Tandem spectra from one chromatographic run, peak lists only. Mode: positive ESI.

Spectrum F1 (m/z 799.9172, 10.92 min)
INTENSE at m/z 117.0948, 380.2480, 409.2678, 438.2891, 447.2922, 467.3119, 496.3298, 525.3538, 554.3743, 554.8754, 795.5491.
MODERATE at m/z 351.2279, 389.2520, 409.7727, 438.7953, 496.8339, 563.3746, 583.3940, 612.4247, 621.4154, 679.4631, 737.4994.

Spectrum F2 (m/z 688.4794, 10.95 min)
INTENSE at m/z 688.4720.
MODERATE at m/z 117.0957, 186.1292, 409.7742, 438.2913, 467.3093, 496.3358, 525.3557, 583.3925, 667.7875, 668.1248, 686.1252, 686.4622, 686.8025.
FAINT at m/z 157.1257, 216.9240, 380.2460, 461.3007, 540.3531, 583.8953, 605.4022, 667.4644.

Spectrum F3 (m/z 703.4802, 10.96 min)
INTENSE at m/z 703.4803.
MODERATE at m/z 117.0945, 226.9549, 525.3578, 612.4177, 699.9821, 700.8078.
FAINT at m/z 186.1258, 389.2509, 395.2471, 396.2397, 409.2624, 496.3332, 512.3290, 525.8535, 583.3919, 621.4164, 670.4572, 679.4586, 687.9763, 700.4852, 701.4818.

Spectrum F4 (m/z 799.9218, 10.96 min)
INTENSE at m/z 117.0947, 175.1391, 409.2702, 438.2908, 438.7928, 447.2907, 467.3121, 467.8154, 496.3306, 525.3540, 554.3749, 737.5029, 795.5451.
MODERATE at m/z 313.2048, 380.2523, 505.3305, 525.8513, 563.3777, 583.3969, 612.4141, 621.4170, 679.4607.

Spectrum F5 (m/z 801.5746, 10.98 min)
INTENSE at m/z 175.1364, 380.2486, 389.2518, 409.2690, 438.2887, 447.2936, 467.3097, 496.3322, 496.8290, 505.3358, 525.3494, 554.3757, 621.4170.
MODERATE at m/z 99.0853, 117.0962, 409.7753, 438.7941, 467.8149, 563.3727, 679.4603, 737.5047, 795.5399.

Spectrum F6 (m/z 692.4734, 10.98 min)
INTENSE at m/z 692.4692.
MODERATE at m/z 117.0970, 226.9541, 667.4453, 689.4564.
FAINT at m/z 115.0793, 175.1393, 216.9267, 389.2503, 409.2719, 438.2929, 460.3041, 467.3106, 496.3320, 525.3550, 554.3710, 621.4178, 667.7870, 679.4616, 688.9747, 689.2219, 690.4636.

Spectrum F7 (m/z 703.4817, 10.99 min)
INTENSE at m/z 703.4824.
MODERATE at m/z 117.0942, 226.9544, 438.2854, 467.3069, 525.3519, 525.8560, 554.3678, 679.4639, 699.9777, 701.4748, 701.8060.
FAINT at m/z 157.1112, 175.1378, 409.2694, 438.7921, 460.3057, 495.3263, 497.3276, 612.4244, 688.2231, 699.4788.

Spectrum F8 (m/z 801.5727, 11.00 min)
INTENSE at m/z 117.0954, 175.1360, 438.2889, 467.3118, 505.3342, 525.3531, 554.3807, 737.5001.
MODERATE at m/z 99.0840, 157.1278, 186.1270, 233.1768, 351.2270, 380.2498, 389.2542, 409.2673, 447.2933, 467.8142, 496.3289, 563.3787, 583.3976, 795.5465.

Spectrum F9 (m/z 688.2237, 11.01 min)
INTENSE at m/z 686.1244, 686.4615, 688.2197.
MODERATE at m/z 117.0959.
FAINT at m/z 81.0363, 175.1366, 186.1284, 233.1791, 403.2516, 409.7697, 431.2846, 438.2825, 467.3195, 489.3270, 496.3315, 511.3327, 554.3708, 598.4040, 612.4178, 641.4402, 667.4579, 679.4607.

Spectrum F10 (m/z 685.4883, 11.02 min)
INTENSE at m/z 87.0475, 117.0933, 175.1363, 233.1774, 438.2876, 467.3122, 496.3324, 681.7211, 681.9756, 682.4730.
MODERATE at m/z 157.1240, 186.1288, 226.9577, 313.1996, 409.2714, 429.2855, 447.2955, 554.3707, 612.4066, 667.4492, 682.2107, 683.4570.

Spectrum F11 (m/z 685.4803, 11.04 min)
INTENSE at m/z 87.0488, 117.0949, 175.1371, 438.2900, 467.3108, 681.7186, 682.4650.
MODERATE at m/z 115.0801, 186.1265, 233.1803, 313.1982, 409.2725, 424.2756, 447.2916, 487.3293, 496.3311, 511.3305, 583.3972, 621.4107, 679.4583, 681.9761, 682.2167.

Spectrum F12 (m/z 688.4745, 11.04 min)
INTENSE at m/z 686.1214, 686.4568, 686.7996.
MODERATE at m/z 688.4722.
FAINT at m/z 117.0947, 157.1252, 175.1368, 409.2656, 438.2875, 438.7874, 447.2951, 453.2948, 467.3120, 482.3141, 489.3223, 496.3294, 496.8391, 525.3553, 554.3718, 569.3824, 583.3914, 686.7162.

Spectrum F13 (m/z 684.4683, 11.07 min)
INTENSE at m/z 680.9642, 681.2142, 681.4642, 681.7100.
MODERATE at m/z 87.0479, 175.1397, 681.9687.
FAINT at m/z 81.0363, 99.0852, 115.0804, 117.0960, 157.1256, 186.1301, 255.1633, 313.2039, 389.2540, 438.7936, 447.2948, 496.8376, 598.3976, 682.1296, 682.2151.

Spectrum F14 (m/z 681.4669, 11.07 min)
INTENSE at m/z 681.4652.
MODERATE at m/z 87.0501, 175.1376, 678.4130, 679.4594.
FAINT at m/z 117.0955, 157.1260, 186.1286, 233.1754, 371.2495, 380.2477, 409.2722, 438.2856, 439.2861, 447.2953, 467.3050, 496.3324, 505.3418, 525.3594, 554.3701, 554.8717, 678.4560.

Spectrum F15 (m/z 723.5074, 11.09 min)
INTENSE at m/z 99.0849, 115.0794, 117.0963, 158.9686, 175.1377, 233.1753, 438.2913, 460.3067, 496.3306, 563.3803, 612.9290, 642.4311, 670.4550, 679.4606, 703.4731, 703.7274, 720.4781, 721.4871.
MODERATE at m/z 431.2811, 467.8148, 496.8371, 519.3399.

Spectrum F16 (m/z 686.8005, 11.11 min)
INTENSE at m/z 686.8019.
MODERATE at m/z 87.0487.
FAINT at m/z 99.0867, 117.0957, 157.1265, 175.1371, 203.1330, 215.1482, 226.9549, 233.1783, 389.2567, 409.2693, 438.2896, 438.7928, 447.2933, 467.3118, 496.3304, 505.3349, 525.3485, 554.3798, 583.3948, 671.1207.

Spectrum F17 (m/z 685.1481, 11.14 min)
INTENSE at m/z 87.0479, 117.0955, 681.4635, 681.7119, 681.9678.
MODERATE at m/z 108.0899, 115.0802, 157.1253, 175.1384, 186.1261, 203.1307, 226.9567, 233.1798, 313.1999, 371.2428, 389.2528, 505.3384, 525.3524, 554.3676, 670.7847, 679.4641, 682.2187.

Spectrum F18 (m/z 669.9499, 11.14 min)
INTENSE at m/z 667.4564, 669.9463.
MODERATE at m/z 226.9551, 525.3538, 666.4512, 666.7028, 666.7717, 666.9545, 667.1111, 667.7863, 668.1292.
FAINT at m/z 90.9806, 99.0850, 158.9672, 166.1332, 233.1817, 433.2751, 446.2869, 467.3159, 651.9440, 666.2102, 667.2032.

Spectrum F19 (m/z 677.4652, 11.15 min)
INTENSE at m/z 677.4608.
MODERATE at m/z 117.0932, 175.1362, 186.1297, 233.1776, 380.2496, 389.2525, 409.2670, 438.2787, 438.7877, 467.3086, 489.3214, 496.3292, 525.3609, 547.3655, 554.3777, 583.8951, 612.4167, 621.4229, 641.4343, 675.4510, 675.9493.

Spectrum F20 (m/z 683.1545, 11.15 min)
INTENSE at m/z 680.9643, 681.2128, 681.4650.
FAINT at m/z 81.0369, 87.0498, 117.0954, 157.1082, 175.1387, 226.9546, 351.2254, 380.2445, 389.2527, 409.2685, 438.2933, 447.2893, 467.3062, 525.3505, 540.3621, 612.4136, 679.4555, 680.4636, 680.7263.

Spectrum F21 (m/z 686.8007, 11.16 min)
INTENSE at m/z 686.7987.
MODERATE at m/z 87.0492.
FAINT at m/z 115.0800, 117.0952, 175.1370, 186.1278, 261.1705, 351.2251, 371.2418, 389.2501, 409.2696, 409.7729, 417.2477, 438.2898, 447.2965, 467.3138, 496.3369, 525.3539, 554.3745, 583.3937, 671.1199, 679.4614.

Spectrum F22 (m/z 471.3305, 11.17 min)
INTENSE at m/z 471.3320.
FAINT at m/z 135.0068.

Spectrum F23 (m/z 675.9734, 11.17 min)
INTENSE at m/z 117.0955, 175.1364, 389.2557, 409.2682, 438.2916, 467.3127, 496.3338, 554.3749, 613.4109.
MODERATE at m/z 87.0481, 351.2278, 429.2872, 439.2869, 489.3159, 495.2680, 525.3574, 525.8503, 526.3484, 583.3943, 583.9002, 607.3992, 623.4028.

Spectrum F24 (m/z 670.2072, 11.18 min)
INTENSE at m/z 670.2085.
MODERATE at m/z 158.9666, 226.9571, 666.7067, 666.9633, 667.1108, 667.2034, 667.4486, 667.7781.
FAINT at m/z 87.0494, 99.0839, 117.0963, 175.1364, 389.2565, 554.3738, 563.3768, 583.4047, 583.8947, 605.4118, 666.4542, 666.7794, 668.1255.

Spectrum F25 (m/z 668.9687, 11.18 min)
INTENSE at m/z 226.9545, 665.9608, 666.2096, 666.4592, 666.7141, 667.4559.
MODERATE at m/z 87.0449, 117.0949, 158.9669, 438.2914, 666.7762, 666.9529, 667.1068, 667.1998, 667.4062.
FAINT at m/z 388.2455, 409.2690, 415.9406, 460.3070, 467.3108, 489.3199, 496.8412.

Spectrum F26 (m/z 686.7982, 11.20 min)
INTENSE at m/z 686.8005.
MODERATE at m/z 87.0488.
FAINT at m/z 115.0805, 117.0955, 157.1260, 175.1355, 186.1270, 233.1791, 380.2512, 389.2515, 409.2662, 429.2859, 438.2899, 447.2953, 467.3142, 496.8360, 525.3517, 525.8607, 547.3745, 554.3651, 563.3769, 679.4622.

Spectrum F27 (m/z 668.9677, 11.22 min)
INTENSE at m/z 665.9575, 666.2110, 666.4564, 666.7144.
MODERATE at m/z 87.0487, 158.9669, 226.9543, 666.7722, 666.9634, 667.1130, 667.4501.
FAINT at m/z 99.0825, 117.0934, 409.2733, 416.2887, 447.2914, 496.8308, 504.3290, 641.4440, 641.9371, 666.3598, 667.2040.

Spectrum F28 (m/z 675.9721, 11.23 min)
INTENSE at m/z 117.0928, 157.1260, 233.1777, 380.2504, 381.2451, 389.2541, 410.2666, 429.2852, 431.2827, 431.7824, 438.2903, 489.3276, 496.3362, 505.3332, 518.8495, 525.3505, 554.3745, 554.8785, 583.3973, 605.4077, 612.4087, 641.4341.

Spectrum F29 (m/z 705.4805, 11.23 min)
INTENSE at m/z 702.9751, 703.2298, 703.4818, 703.7263.
MODERATE at m/z 87.0490, 117.0956, 175.1366, 226.9546, 438.2952, 447.2954, 554.8843, 687.1478, 692.2233, 692.4733, 701.8160, 702.1548, 702.4839, 703.9733.
FAINT at m/z 409.2660, 563.3826, 679.4652, 702.7366.

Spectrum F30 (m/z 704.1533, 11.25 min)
INTENSE at m/z 87.0489, 226.9554, 702.4833.
MODERATE at m/z 117.0956, 158.9675, 175.1383, 186.1288, 203.1314, 233.1773, 313.2016, 409.2713, 409.7711, 438.2890, 447.2971, 496.3338, 554.3782, 612.4125, 688.2198, 692.2165, 701.4788, 701.8223, 702.1440.

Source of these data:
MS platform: impact
Study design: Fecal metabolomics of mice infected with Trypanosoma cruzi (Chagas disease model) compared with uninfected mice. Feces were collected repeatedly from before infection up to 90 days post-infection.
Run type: blank
Method: LC-MS C18 positive ESI, maXis Impact
Accession: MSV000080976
